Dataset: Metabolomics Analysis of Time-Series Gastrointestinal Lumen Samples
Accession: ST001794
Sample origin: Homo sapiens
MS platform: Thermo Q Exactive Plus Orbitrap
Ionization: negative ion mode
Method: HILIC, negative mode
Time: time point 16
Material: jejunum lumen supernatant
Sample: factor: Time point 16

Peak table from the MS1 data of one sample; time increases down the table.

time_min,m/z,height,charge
9.26,225.0481,8.6e4,-
9.26,185.0554,3.2e5,1
9.26,89.0228,3.0e5,-
9.27,316.1251,8.8e4,-
9.27,268.0853,8.2e4,-
9.27,533.2715,7.8e4,1
9.27,382.0736,7.8e4,-
9.28,149.0440,4.6e5,-
9.28,345.1405,2.5e5,1
9.28,131.0446,1.8e5,-
9.28,261.0219,1.7e5,1
9.28,466.1598,1.5e5,1
9.28,276.1192,8.6e4,-
9.29,75.0072,1.1e5,-
9.29,246.1086,4.0e5,1
9.29,131.0447,2.1e5,-
9.29,229.0432,1.1e5,-
9.29,181.0587,8.0e4,-
9.29,101.0228,7.7e4,-
9.30,303.1300,2.9e5,1
9.30,244.1657,1.4e5,1
9.31,135.0475,5.0e5,-
9.31,665.2248,7.9e4,1
9.32,202.0820,3.6e5,1
9.32,132.8663,1.8e5,-
9.32,617.1532,1.7e5,1
9.32,274.1036,1.7e5,1
9.33,697.2031,3.0e5,1
9.33,503.1599,2.9e5,1
9.33,683.2238,2.1e5,1
9.33,61.0186,1.7e5,-
9.33,75.0072,1.3e5,-
9.33,236.0224,5.9e5,1
9.33,100.9320,1.6e5,-
9.33,304.1140,1.1e5,1
9.33,273.9778,1.0e5,-
9.34,533.1497,2.1e5,1
9.34,639.2170,1.8e5,1
9.34,361.1354,1.4e5,1
9.35,275.0877,5.7e5,1
9.35,188.0664,1.1e5,-
9.35,149.0440,3.4e5,-
9.35,189.0504,2.4e5,1
9.35,132.0286,2.0e5,-
9.36,387.1133,1.3e5,1
9.36,289.1144,1.2e5,1
9.37,203.0185,3.0e5,1
9.37,363.1511,2.9e5,1
9.37,261.0219,1.3e5,1
9.37,547.1291,1.2e5,1
9.37,341.1076,9.3e4,1
9.37,373.0976,9.0e4,1
9.38,446.1879,5.6e5,1
9.38,180.0580,4.5e5,-
9.38,112.9840,4.2e5,-
9.38,503.2094,2.5e5,1
9.38,359.1185,1.6e5,-
9.38,332.1089,1.1e5,1
9.38,290.0984,9.8e4,-
9.38,489.1425,8.1e4,-
9.39,149.0440,4.2e5,-
9.39,132.0287,3.6e5,-
9.39,91.0576,2.1e5,-
9.39,134.0412,1.9e5,-
9.39,113.0228,1.4e5,-
9.39,562.2464,8.0e4,1
9.39,365.1075,7.9e4,1
9.40,551.2007,1.7e5,1
9.40,133.0127,9.3e4,-
9.41,451.1211,2.3e5,1
9.41,415.1445,2.1e5,1
9.41,132.8663,1.8e5,-
9.41,595.2080,8.9e4,1
9.41,529.1372,8.6e4,-
9.41,259.1040,8.2e4,-
9.41,161.0552,3.3e5,1
9.41,91.0576,1.8e5,-
9.41,202.0820,1.7e5,1
9.41,131.0333,1.3e5,-
9.41,648.2453,7.9e4,1
9.42,135.0283,3.3e5,-
9.42,101.0228,8.8e4,-
9.42,519.2042,8.1e4,1
9.43,100.9320,1.3e5,-
9.43,96.9680,1.1e5,-
9.44,135.0283,4.4e5,-
9.44,503.1603,5.2e5,1
9.44,303.1299,3.8e5,1
9.44,89.0228,2.8e5,-
9.44,539.1371,2.3e5,1
9.44,191.0184,2.2e5,1
9.44,304.1140,2.0e5,-
9.44,639.2171,1.8e5,1
9.44,273.1196,1.4e5,1
9.44,697.2030,1.1e5,1
9.44,617.1530,9.8e4,1
9.44,683.2239,9.7e4,1
9.44,245.0881,9.0e4,-
9.45,78.9574,9.9e4,-
9.46,261.0720,1.9e5,1
9.46,262.1036,1.1e5,-
9.46,601.1374,9.3e4,1
9.47,319.1248,2.1e5,1
9.47,177.0391,2.0e5,-
9.47,134.0412,1.8e5,-
9.47,311.0974,7.6e4,-
9.48,546.2150,1.2e5,1
9.48,333.1406,8.2e4,1
9.48,274.1037,3.3e5,1
9.48,87.0071,8.3e4,-
9.49,116.9269,1.2e5,-
9.49,112.9840,4.0e5,-
9.49,135.0284,3.8e5,-
9.50,96.9680,5.6e5,-
9.50,132.0287,3.5e5,-
9.51,78.9575,2.3e5,-
9.51,377.1301,1.6e5,1
9.51,334.1246,7.5e4,-
9.51,233.0768,4.2e5,1
9.51,134.0412,1.8e5,-
9.51,308.0978,1.8e5,1
9.51,316.1140,9.6e4,-
9.52,232.0928,5.4e5,1
9.52,289.1145,3.0e5,1
9.52,246.0722,1.6e5,1
9.52,353.1074,7.7e4,1
9.52,135.0284,4.4e5,-
9.52,132.8663,1.6e5,-
9.52,215.0662,1.3e5,-
9.53,159.0920,1.5e5,-
9.53,75.0072,1.2e5,-
9.54,416.1776,1.2e5,1
9.54,259.1039,2.4e5,1
9.54,302.1096,8.9e4,-
9.55,420.1725,2.1e5,1
9.56,371.1182,2.8e5,-
9.56,383.1182,2.9e5,1
9.56,290.0985,1.8e5,1
9.56,331.9831,1.4e5,-
9.57,545.1496,1.3e5,1
9.57,292.1142,1.2e5,-
9.57,334.1246,1.0e5,1
9.57,601.1375,9.8e4,1
9.57,539.1371,3.4e5,1
9.57,404.1774,2.4e5,1
9.57,503.1603,2.1e5,1
9.57,261.0719,1.4e5,1
9.57,695.2237,1.3e5,-
9.57,131.0809,1.2e5,-
9.57,639.2174,9.0e4,1
9.58,96.9680,4.0e5,-
9.58,134.0412,1.6e5,-
9.58,317.1092,1.4e5,-
9.58,402.2345,1.0e5,1
9.58,411.1986,9.5e4,1
9.59,75.0072,1.2e5,-
9.59,138.1249,1.1e5,-
9.60,149.0440,3.7e5,-
9.60,255.1089,3.6e5,1
9.60,347.2150,2.9e5,1
9.60,174.1000,2.1e5,-
9.60,179.1406,1.8e5,-
9.60,156.0763,1.5e5,1
9.60,316.1250,1.3e5,1
9.61,132.0287,3.3e5,-
9.61,241.0908,2.6e5,1
9.61,91.0576,1.8e5,-
9.61,260.0879,1.7e5,1
9.61,158.0858,1.6e5,-
9.61,171.0397,1.4e5,1
9.61,521.3262,1.4e5,1
9.61,369.1967,1.3e5,1
9.61,276.0827,1.2e5,-
9.61,242.1501,9.8e4,-
9.61,101.0228,8.2e4,-
9.61,444.2449,7.8e4,1
9.61,89.0228,3.0e5,-
9.61,134.0412,1.5e5,-
9.62,359.1308,1.5e5,1
9.62,270.1563,1.2e5,-
9.62,355.0867,1.2e5,1
9.63,75.0072,1.2e5,-
9.63,677.2723,1.6e5,1
9.64,695.2239,4.5e5,1
9.64,539.1371,3.2e5,1
9.64,503.1604,3.2e5,1
9.64,683.2238,1.4e5,1
9.64,639.2186,1.2e5,1
9.64,65.0130,9.7e4,-
9.64,658.2299,9.5e4,1
9.64,617.1534,8.2e4,1
9.64,601.1379,8.1e4,1
9.66,89.0228,3.2e5,1
9.66,333.1042,1.1e5,1
9.66,245.0882,5.5e5,1
9.66,248.0879,4.4e5,1
9.66,149.0440,3.6e5,-
9.66,161.0441,2.5e5,-
9.66,211.0825,2.1e5,1
9.66,445.0908,1.8e5,1
